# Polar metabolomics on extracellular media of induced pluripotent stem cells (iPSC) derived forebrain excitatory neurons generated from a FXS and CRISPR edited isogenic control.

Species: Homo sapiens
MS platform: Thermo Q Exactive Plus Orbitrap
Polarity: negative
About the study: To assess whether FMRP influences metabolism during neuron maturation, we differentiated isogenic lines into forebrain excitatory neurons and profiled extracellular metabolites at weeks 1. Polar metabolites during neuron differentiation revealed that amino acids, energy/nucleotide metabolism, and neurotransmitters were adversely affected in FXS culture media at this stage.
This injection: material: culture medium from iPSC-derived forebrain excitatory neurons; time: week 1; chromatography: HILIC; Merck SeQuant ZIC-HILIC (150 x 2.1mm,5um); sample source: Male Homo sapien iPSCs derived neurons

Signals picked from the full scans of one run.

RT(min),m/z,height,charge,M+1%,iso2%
0.11,94.037,3.9e4,-,-,-
0.13,151.014,4.2e4,-,-,-
0.16,217.092,3.6e4,-,-,-
0.16,77.013,3.5e4,-,-,-
0.16,174.049,3.3e4,-,-,-
0.18,186.067,6.2e4,-,-,-
0.18,108.027,4.2e4,-,-,-
0.18,91.012,4.0e4,-,-,-
0.23,130.929,4.7e4,-,-,-
0.23,143.070,3.7e4,-,-,-
0.28,152.082,6.7e4,-,-,-
0.30,214.092,4.7e4,-,-,-
0.30,105.032,3.9e4,-,-,-
0.33,139.006,6.1e4,-,-,-
0.33,99.055,4.9e4,-,-,-
0.33,192.041,4.3e4,-,-,-
0.33,160.087,4.3e4,-,-,-
0.33,185.154,3.8e4,-,-,-
0.33,203.068,3.6e4,-,-,-
0.35,109.051,8.1e4,-,-,-
0.35,194.056,5.3e4,-,-,-
0.35,88.039,4.8e4,-,-,-
0.35,126.055,4.7e4,-,-,-
0.35,148.014,4.4e4,-,-,-
0.35,144.043,4.1e4,-,-,-
0.35,145.039,3.5e4,-,-,-
0.35,136.039,3.2e4,-,-,-
0.37,168.041,7.4e4,-,-,-
0.37,85.003,6.7e4,-,-,-
0.37,190.081,6.2e4,-,-,-
0.37,136.998,4.3e4,-,-,-
0.40,115.039,5.5e4,-,-,-
0.40,164.071,3.7e4,-,-,-
0.42,121.029,2.1e5,-,-,-
0.42,215.068,8.3e4,-,-,-
0.42,198.041,6.4e4,-,-,-
0.42,93.019,4.7e4,-,-,-
0.42,157.086,4.6e4,-,-,-
0.42,107.031,3.9e4,-,-,-
0.45,188.046,5.1e4,-,-,-
